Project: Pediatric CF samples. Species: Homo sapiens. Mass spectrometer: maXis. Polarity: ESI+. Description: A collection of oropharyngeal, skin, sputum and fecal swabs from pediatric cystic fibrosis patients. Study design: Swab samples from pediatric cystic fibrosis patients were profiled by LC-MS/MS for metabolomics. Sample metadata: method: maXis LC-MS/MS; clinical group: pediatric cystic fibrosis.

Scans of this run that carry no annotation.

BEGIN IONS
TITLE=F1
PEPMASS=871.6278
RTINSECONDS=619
115.073 27
175.133 80
233.175 30
273.183 28
621.415 35
708.639 28
868.641 31
868.700 35
869.633 31
871.628 100
END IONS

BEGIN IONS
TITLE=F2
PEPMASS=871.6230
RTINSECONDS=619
117.087 83
157.119 58
175.130 100
215.143 68
233.172 47
291.215 41
349.256 49
621.425 42
868.663 45
869.653 65
END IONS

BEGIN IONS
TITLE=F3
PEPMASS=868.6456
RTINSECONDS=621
117.087 24
157.119 31
175.131 100
186.121 25
233.172 83
291.216 27
349.253 34
389.247 28
447.296 24
868.640 38
END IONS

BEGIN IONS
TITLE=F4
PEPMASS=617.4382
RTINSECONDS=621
149.092 4
245.108 3
255.229 4
275.236 3
311.292 7
333.164 26
359.188 3
615.416 9
615.467 10
617.436 100
END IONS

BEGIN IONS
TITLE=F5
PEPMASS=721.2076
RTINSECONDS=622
117.086 37
157.119 31
175.129 48
186.120 21
233.171 49
283.260 100
284.265 27
447.293 26
505.332 22
679.459 22
END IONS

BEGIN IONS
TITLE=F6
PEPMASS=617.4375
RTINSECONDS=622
311.293 6
331.149 9
333.167 24
335.177 6
335.212 5
337.105 7
461.375 5
615.408 7
615.459 11
617.436 100
END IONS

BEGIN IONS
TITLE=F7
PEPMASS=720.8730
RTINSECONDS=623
115.072 25
117.087 41
157.119 28
175.131 60
233.172 36
283.261 100
291.214 21
447.292 18
505.336 34
563.380 24
END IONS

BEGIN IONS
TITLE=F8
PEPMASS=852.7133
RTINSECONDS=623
117.086 10
147.113 10
175.127 9
177.126 9
283.260 100
337.096 13
365.125 9
849.597 11
850.696 11
852.718 37
END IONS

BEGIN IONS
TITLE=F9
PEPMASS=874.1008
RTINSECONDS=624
117.088 25
175.131 24
186.120 30
233.172 21
273.182 26
505.336 25
871.123 31
871.624 56
872.129 31
874.102 100
END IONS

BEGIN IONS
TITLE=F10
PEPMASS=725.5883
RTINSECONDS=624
157.119 18
199.165 27
233.172 20
389.248 13
447.290 26
505.331 15
563.369 25
680.456 9
723.542 10
725.583 100
END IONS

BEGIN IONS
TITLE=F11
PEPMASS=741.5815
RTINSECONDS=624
83.084 10
233.172 8
235.127 10
395.379 9
501.376 9
621.416 12
737.544 9
739.516 16
739.568 26
741.579 100
END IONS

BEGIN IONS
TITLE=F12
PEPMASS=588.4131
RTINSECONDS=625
307.185 100
317.170 45
318.168 36
331.200 44
380.247 38
389.244 43
447.285 85
505.335 93
563.363 36
586.443 34
END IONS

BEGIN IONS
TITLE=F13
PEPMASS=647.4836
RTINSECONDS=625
233.074 8
335.215 7
337.104 100
355.272 7
363.204 10
391.245 15
645.398 8
645.469 31
645.509 18
647.484 93
END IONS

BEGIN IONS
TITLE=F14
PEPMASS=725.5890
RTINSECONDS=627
175.137 11
284.263 10
503.317 8
505.330 13
563.376 11
621.423 9
679.456 13
680.466 11
723.540 15
725.591 100
END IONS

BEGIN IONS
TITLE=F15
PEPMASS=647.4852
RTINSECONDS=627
225.104 12
295.260 11
325.265 14
337.103 94
355.320 12
361.200 14
391.244 38
645.435 21
645.473 28
647.484 100
END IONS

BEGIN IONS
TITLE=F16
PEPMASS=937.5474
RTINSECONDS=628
307.254 2
363.209 2
395.027 3
413.030 3
414.036 2
469.092 2
679.465 2
935.530 34
935.689 2
937.547 100
END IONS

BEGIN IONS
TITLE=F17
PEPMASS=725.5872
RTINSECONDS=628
117.090 9
175.133 11
233.172 21
367.264 9
447.286 16
525.348 11
722.613 9
723.504 13
723.583 9
725.588 100
END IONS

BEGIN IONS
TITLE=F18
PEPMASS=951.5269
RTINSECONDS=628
233.178 6
307.253 6
337.103 6
873.597 13
874.100 5
948.698 7
949.552 25
949.648 8
949.746 7
951.529 100
END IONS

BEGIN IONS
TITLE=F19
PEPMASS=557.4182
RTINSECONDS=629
79.051 10
209.118 11
243.177 9
267.296 10
275.122 16
279.188 11
301.174 100
420.270 9
555.461 12
557.412 51
END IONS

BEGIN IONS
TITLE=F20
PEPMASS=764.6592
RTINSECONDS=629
133.085 5
183.209 3
265.215 3
283.171 3
283.260 100
284.264 25
351.211 3
761.563 5
762.590 3
764.659 5
END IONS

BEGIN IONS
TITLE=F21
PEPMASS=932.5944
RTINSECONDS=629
395.023 91
411.017 53
413.032 100
414.036 36
467.079 32
469.095 86
523.144 27
525.159 91
581.222 44
655.302 37
END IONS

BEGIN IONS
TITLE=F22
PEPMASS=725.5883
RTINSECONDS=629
117.088 17
175.125 8
199.166 20
313.198 11
390.252 12
409.264 11
505.334 17
621.414 12
723.532 12
725.588 100
END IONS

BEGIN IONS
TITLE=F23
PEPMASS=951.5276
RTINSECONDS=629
133.082 7
157.122 5
175.129 5
389.260 6
425.375 5
874.104 11
874.594 5
949.556 17
949.660 9
951.527 100
END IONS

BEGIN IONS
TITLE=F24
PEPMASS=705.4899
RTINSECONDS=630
309.277 21
310.284 7
311.292 20
312.299 9
365.133 86
366.134 11
517.388 8
702.498 11
703.488 20
705.491 100
END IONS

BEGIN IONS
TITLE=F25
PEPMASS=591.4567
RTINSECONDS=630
305.169 22
307.184 100
308.188 17
389.246 14
438.286 22
447.286 22
505.327 14
589.387 28
589.448 35
591.459 38
END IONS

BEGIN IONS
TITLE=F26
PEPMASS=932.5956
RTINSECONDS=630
395.023 80
411.017 24
413.035 100
414.037 23
467.082 22
469.097 71
525.161 90
581.225 28
655.298 26
711.357 20
END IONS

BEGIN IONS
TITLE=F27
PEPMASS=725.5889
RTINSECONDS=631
117.088 9
199.167 28
284.265 12
285.272 9
438.283 7
447.290 8
506.338 8
621.419 8
679.455 8
725.589 100
END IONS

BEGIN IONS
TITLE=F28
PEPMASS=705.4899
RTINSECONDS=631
147.112 7
227.197 8
309.275 16
310.284 7
312.296 7
365.134 100
366.133 12
421.221 8
703.496 13
705.487 67
END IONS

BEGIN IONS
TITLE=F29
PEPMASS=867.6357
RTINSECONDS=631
115.072 30
117.088 38
157.120 42
175.130 100
186.122 39
215.143 29
233.173 81
244.163 43
291.214 45
302.205 27
END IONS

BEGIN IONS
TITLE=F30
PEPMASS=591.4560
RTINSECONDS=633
123.080 12
197.127 13
199.167 17
307.187 100
447.295 13
467.304 16
563.373 14
588.547 29
589.387 22
589.434 25
END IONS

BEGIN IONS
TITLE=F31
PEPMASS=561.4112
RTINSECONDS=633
151.107 5
235.127 5
275.122 7
275.163 8
277.143 9
303.189 6
559.375 7
559.423 5
559.514 22
561.409 100
END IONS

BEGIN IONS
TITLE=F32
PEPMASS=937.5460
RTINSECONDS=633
307.260 4
395.020 4
396.024 2
413.033 4
414.039 3
415.041 2
469.097 3
525.155 2
935.524 11
937.547 100
END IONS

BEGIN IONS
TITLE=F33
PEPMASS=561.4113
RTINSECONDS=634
220.186 4
275.124 19
275.159 5
276.138 6
279.155 4
301.171 4
310.295 5
559.392 13
559.509 23
561.410 100
END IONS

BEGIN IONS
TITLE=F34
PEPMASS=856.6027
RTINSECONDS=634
117.085 21
157.119 24
159.132 20
175.129 37
203.123 20
233.175 28
258.157 17
291.210 22
853.601 28
854.631 100
END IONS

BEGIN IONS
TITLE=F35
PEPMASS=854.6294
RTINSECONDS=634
115.070 24
117.089 14
175.129 25
203.125 16
233.170 28
283.262 21
417.243 24
505.334 19
621.413 16
854.630 100
END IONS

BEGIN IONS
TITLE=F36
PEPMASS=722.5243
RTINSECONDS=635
115.072 13
117.087 15
175.130 12
199.164 13
233.173 14
283.261 100
284.261 23
447.296 14
719.511 18
720.637 30
END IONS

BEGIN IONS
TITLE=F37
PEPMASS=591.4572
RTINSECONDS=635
199.172 13
264.264 7
305.167 7
306.167 5
307.186 100
308.191 13
319.188 9
588.545 5
589.443 18
591.453 26
END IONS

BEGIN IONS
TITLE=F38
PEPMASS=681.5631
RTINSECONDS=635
199.165 15
337.104 67
338.104 9
365.135 100
366.136 41
367.140 6
399.208 7
525.388 5
679.539 8
681.568 49
END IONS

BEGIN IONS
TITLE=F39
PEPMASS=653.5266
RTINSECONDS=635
151.105 4
171.117 4
209.115 7
297.167 5
337.103 100
338.106 25
361.235 8
401.228 10
651.524 5
653.536 19
END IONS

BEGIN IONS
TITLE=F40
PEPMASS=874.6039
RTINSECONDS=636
117.090 30
175.130 24
186.121 42
215.144 26
273.185 26
389.247 30
737.504 26
871.127 42
871.635 31
874.610 100
END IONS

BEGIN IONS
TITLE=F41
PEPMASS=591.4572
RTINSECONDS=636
93.063 8
199.168 8
305.171 7
306.171 7
307.186 100
308.191 31
319.189 11
589.446 13
589.739 6
591.458 40
END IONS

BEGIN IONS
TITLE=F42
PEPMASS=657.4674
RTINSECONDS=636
223.127 14
311.293 14
345.238 29
346.230 14
401.226 100
402.235 23
403.234 25
654.532 52
655.460 16
657.461 91
END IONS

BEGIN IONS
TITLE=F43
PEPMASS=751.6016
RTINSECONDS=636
122.107 8
124.080 9
310.281 11
311.287 15
325.266 12
337.098 8
748.592 10
749.513 45
749.600 18
751.605 100
END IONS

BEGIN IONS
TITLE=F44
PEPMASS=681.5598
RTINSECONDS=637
199.166 11
337.102 50
338.106 7
365.134 100
366.135 19
367.138 4
401.222 7
679.508 7
679.562 4
681.560 43
END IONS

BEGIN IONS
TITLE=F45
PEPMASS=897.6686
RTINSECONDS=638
99.076 32
117.086 29
157.119 27
175.129 53
233.172 100
291.214 36
563.374 27
621.424 39
894.714 32
897.656 68
END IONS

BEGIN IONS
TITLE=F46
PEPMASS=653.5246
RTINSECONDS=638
133.101 4
139.105 4
223.132 4
337.103 100
338.105 23
361.235 6
401.232 10
651.475 4
651.516 5
653.524 20
END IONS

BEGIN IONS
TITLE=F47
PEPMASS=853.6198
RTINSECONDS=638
87.043 29
157.122 31
203.124 28
233.172 52
850.683 46
851.523 27
851.615 24
851.654 28
851.729 25
853.611 100
END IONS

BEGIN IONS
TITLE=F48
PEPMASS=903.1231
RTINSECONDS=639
117.088 28
157.119 32
175.129 31
215.143 34
244.163 28
621.415 28
900.147 73
900.646 84
901.147 25
903.122 100
END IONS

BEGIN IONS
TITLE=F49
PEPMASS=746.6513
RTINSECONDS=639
175.128 5
309.277 100
310.280 23
311.287 13
438.291 6
467.313 4
467.809 5
743.569 9
744.570 7
744.841 6
END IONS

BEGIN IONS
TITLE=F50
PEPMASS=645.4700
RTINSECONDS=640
233.080 16
293.205 16
333.169 15
359.187 24
361.201 19
389.225 39
642.480 29
643.415 32
643.462 26
645.476 100
END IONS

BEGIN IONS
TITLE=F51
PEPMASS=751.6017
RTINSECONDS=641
177.108 9
309.279 14
310.275 11
311.288 24
465.331 7
683.467 6
747.549 11
749.517 9
749.599 14
751.607 100
END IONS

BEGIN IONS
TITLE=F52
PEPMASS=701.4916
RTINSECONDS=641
261.144 30
309.276 96
310.278 23
311.295 28
387.252 17
417.226 44
698.561 35
699.496 25
699.559 30
701.498 100
END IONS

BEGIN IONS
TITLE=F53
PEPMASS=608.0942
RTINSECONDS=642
117.087 77
175.132 96
233.172 54
331.213 58
389.246 100
447.292 60
505.338 68
563.377 78
605.439 87
605.494 51
END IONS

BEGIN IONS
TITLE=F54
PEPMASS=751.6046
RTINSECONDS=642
97.089 9
123.079 9
145.094 9
209.117 7
311.290 37
323.177 6
549.436 7
748.541 8
749.533 9
751.609 100
END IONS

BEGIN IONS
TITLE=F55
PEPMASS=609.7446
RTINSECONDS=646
175.126 28
233.171 17
331.210 20
351.217 18
389.250 50
447.296 30
448.296 26
505.339 39
607.453 20
609.748 100
END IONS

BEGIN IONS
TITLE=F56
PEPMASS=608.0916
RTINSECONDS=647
117.087 77
157.119 33
175.129 77
186.119 35
233.174 68
389.249 85
447.288 100
505.333 98
563.374 71
605.446 31
END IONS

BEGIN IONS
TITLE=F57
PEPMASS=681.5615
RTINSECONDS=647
283.259 6
337.101 71
338.103 11
339.111 7
365.134 100
366.137 22
367.137 7
399.211 6
679.554 9
681.562 88
END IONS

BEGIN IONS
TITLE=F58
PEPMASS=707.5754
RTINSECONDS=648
309.282 5
311.290 25
312.290 7
337.100 7
365.134 100
366.137 22
367.143 7
703.510 5
704.509 9
707.582 45
END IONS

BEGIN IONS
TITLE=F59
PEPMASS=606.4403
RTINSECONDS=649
117.087 78
157.119 58
175.129 64
186.122 44
233.169 100
389.248 82
447.289 94
505.336 59
563.378 74
603.450 66
END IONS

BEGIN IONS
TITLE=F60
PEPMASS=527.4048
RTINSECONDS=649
123.077 7
161.135 8
171.111 5
243.133 100
244.139 15
271.202 6
337.104 6
525.351 11
525.401 10
527.403 42
END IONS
